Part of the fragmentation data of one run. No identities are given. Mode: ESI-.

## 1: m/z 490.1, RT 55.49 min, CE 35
473.0:4 471.8:8 454.3:100 453.3:7 452.3:3 444.2:16 443.3:13 427.1:2 415.4:3 406.0:5 380.3:2

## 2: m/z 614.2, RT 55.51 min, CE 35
603.8:7 596.4:100 594.1:15 581.3:17 570.9:15 570.0:8 568.9:21 567.7:27 555.5:13 554.7:8 546.0:9 541.3:18 539.2:13 500.2:12 471.9:11 343.0:7 341.3:12 211.1:6

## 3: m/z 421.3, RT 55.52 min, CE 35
403.2:40 386.4:9 385.8:14 384.4:19 376.8:7 375.3:100 374.7:17 362.6:6 357.5:58 356.8:7 352.9:27 346.4:7 343.3:15 339.6:15 331.1:9 328.2:9 325.5:24 235.1:9

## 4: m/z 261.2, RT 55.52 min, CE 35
243.1:100 223.7:2

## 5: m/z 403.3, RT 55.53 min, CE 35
397.4:6 385.7:15 384.8:11 376.2:8 367.1:8 365.6:11 359.9:7 359.0:35 357.1:100 339.5:23 335.3:5 321.3:6 319.0:6 312.0:5 307.1:15 294.9:7 261.5:11 229.1:7

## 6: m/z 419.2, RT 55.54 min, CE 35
402.2:4 401.2:42 385.3:12 383.2:13 375.3:12 373.3:100 372.6:37 355.4:26 354.5:17 344.9:4 340.1:8 337.2:14 336.1:8 329.4:5 321.3:4 319.5:4 305.0:4 230.7:6

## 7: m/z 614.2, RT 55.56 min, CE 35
597.4:78 595.9:100 591.7:35 582.8:24 581.1:35 575.2:49 570.9:66 567.8:90 551.0:21 545.6:20 528.8:70 523.9:23 465.4:50 448.5:31 442.0:86 360.4:31 307.3:43 199.2:21

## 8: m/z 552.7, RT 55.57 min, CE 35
552.8:56 534.5:42 533.3:31 529.3:54 516.3:80 508.6:100 507.1:71 506.3:49 484.2:28 481.0:37 458.8:29 457.2:34 456.4:91 451.5:68 438.3:30 416.5:42 222.0:51 204.1:60

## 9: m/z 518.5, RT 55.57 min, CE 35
510.0:12 501.3:13 499.7:50 488.6:19 483.4:52 482.4:100 481.8:13 480.5:6 473.0:32 472.1:36 467.3:10 456.0:20 453.4:9 446.2:35 426.3:6 392.2:6 386.1:5 371.8:5

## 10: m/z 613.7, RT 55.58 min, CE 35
597.3:42 596.3:28 595.7:57 578.2:100 576.1:63 569.4:21 568.1:32 567.3:60 554.2:49 545.4:90 528.6:86 518.6:73 517.7:37 512.2:37 508.9:24 499.5:70 422.3:77 370.1:20

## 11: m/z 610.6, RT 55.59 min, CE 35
610.9:18 601.5:8 591.1:6 582.0:17 572.1:47 566.9:11 565.0:28 563.8:100 552.8:13 542.4:26 514.4:16 513.4:20 503.8:6 496.3:24 371.1:17 302.2:17

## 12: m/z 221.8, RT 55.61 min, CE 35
221.8:13 205.1:15 203.8:100 179.0:5

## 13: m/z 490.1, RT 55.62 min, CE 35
480.6:3 475.2:4 472.2:9 454.2:100 452.4:3 447.4:5 444.1:5 443.5:8 430.2:2 419.1:4 392.5:3 340.2:3 288.1:3

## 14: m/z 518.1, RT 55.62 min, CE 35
504.1:11 502.9:15 500.9:14 499.8:43 497.2:6 482.3:100 480.7:20 474.3:40 472.4:23 445.6:20 444.3:11 439.5:7 435.9:4 427.0:6 400.5:3 299.9:2 160.7:6

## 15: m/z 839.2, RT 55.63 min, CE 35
820.8:100 783.7:15 774.9:40 742.5:26 731.0:7

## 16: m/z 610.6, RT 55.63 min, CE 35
602.2:38 600.3:20 593.8:28 592.6:54 591.5:58 588.1:54 566.7:28 565.2:57 556.1:63 543.0:46 532.3:47 524.9:15 518.1:22 514.1:100 498.7:16 425.5:26 377.3:31 367.2:35

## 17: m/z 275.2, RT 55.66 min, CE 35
259.1:3 257.2:100 230.9:2

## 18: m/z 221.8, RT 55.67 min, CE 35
222.0:12 205.1:6 204.0:100 203.4:18 201.1:4 185.8:4 178.0:4 177.0:5 176.2:2 148.9:2

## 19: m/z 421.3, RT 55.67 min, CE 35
412.3:18 402.9:39 398.6:8 386.2:43 385.3:19 383.0:11 379.4:12 377.1:20 375.8:27 375.1:100 363.8:6 357.2:27 352.9:6 339.3:9 329.2:13 325.5:7 276.8:7 173.2:6

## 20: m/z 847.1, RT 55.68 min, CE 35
842.4:19 838.9:100 829.3:57 828.0:69 803.7:42 786.3:25 785.0:20 749.2:32 685.0:40 494.5:16

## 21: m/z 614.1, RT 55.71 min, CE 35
612.5:95 604.9:17 596.9:63 596.0:84 594.4:22 577.3:45 573.0:33 567.8:55 552.4:46 546.1:11 541.6:22 530.4:15 521.6:11 517.2:100 514.0:14 496.9:19 470.3:26 374.2:32

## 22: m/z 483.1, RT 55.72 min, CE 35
465.2:100 464.6:61 460.8:83 452.8:33 447.2:81 446.4:99 443.3:86 439.2:46 437.5:58 420.2:51 417.1:38 415.2:89 410.0:50 405.7:40 393.5:54 355.1:45 339.1:52 327.2:59

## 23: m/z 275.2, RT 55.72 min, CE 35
259.2:5 257.2:100 230.9:2

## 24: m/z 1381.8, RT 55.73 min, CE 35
1381.2:100

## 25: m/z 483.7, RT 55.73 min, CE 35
466.3:100 448.2:48 447.1:33 445.3:11 440.1:23 438.1:59 437.1:81 422.0:20 415.1:56 411.4:10 409.1:16 395.2:10 393.9:12 391.0:20 387.1:10 369.2:17 356.5:36 243.3:22

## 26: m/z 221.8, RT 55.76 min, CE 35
222.0:8 206.1:13 205.1:6 203.9:100 203.2:11 201.3:4 178.3:3 177.5:16 137.2:7

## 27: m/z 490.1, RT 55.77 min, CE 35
483.4:5 475.3:5 473.4:16 471.3:4 464.4:4 463.4:2 456.2:100 455.3:12 454.3:28 448.9:3 448.1:4 446.4:16 445.5:30 421.1:3 407.1:9 289.9:3

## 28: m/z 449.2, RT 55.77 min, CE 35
441.1:15 434.3:20 431.3:34 430.3:22 418.5:56 413.8:61 405.1:78 403.9:43 403.1:100 377.3:60 357.1:18 353.1:18 349.3:23 341.0:30 337.2:18 321.1:26 313.0:27 164.9:20

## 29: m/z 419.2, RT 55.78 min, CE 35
401.8:8 400.7:9 384.3:34 382.2:4 375.3:26 373.2:100 355.2:47 351.2:5 347.4:11 340.3:5 337.4:11 323.0:4 319.0:5 305.4:9 279.4:4 273.0:5 267.2:6 261.4:5

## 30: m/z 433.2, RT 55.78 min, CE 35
432.8:6 415.7:9 414.9:55 391.0:10 387.2:100 375.9:10 369.4:14 368.4:13 361.4:6 360.7:9 354.3:6 351.2:10 344.9:6 342.0:7 337.1:30 311.7:7 269.2:7 255.3:8

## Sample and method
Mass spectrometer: LTQ-FT (Thermo Fisher Scientific)
This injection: blank or medium control
Project: LC-MS analysis of parsley
